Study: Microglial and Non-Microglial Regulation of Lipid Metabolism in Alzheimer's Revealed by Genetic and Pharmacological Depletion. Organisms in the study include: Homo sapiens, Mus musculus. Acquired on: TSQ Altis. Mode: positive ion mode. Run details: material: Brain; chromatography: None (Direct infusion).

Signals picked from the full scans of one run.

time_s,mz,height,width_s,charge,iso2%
409,619.9,2.4e5,8,-,-
409,940.9,2.4e5,10,-,-
409,962.8,2.3e5,7,-,-
409,610.6,2.0e5,12,-,-
409,980.1,1.9e5,6,-,-
410,908.9,2.9e5,9,-,-
410,926.5,2.2e5,9,-,-
411,902.0,2.5e5,12,-,-
412,662.0,2.9e5,25,-,-
412,878.9,2.2e5,9,-,-
412,889.9,2.0e5,6,-,-
412,714.7,1.7e5,7,-,-
414,923.9,2.7e5,12,-,-
414,751.0,2.5e5,4,-,-
415,709.2,2.9e5,6,-,-
415,732.0,2.8e5,4,-,-
415,832.9,2.8e5,8,-,-
415,961.9,2.1e5,18,-,-
416,942.1,2.1e5,10,-,-
416,869.1,2.0e5,12,-,-
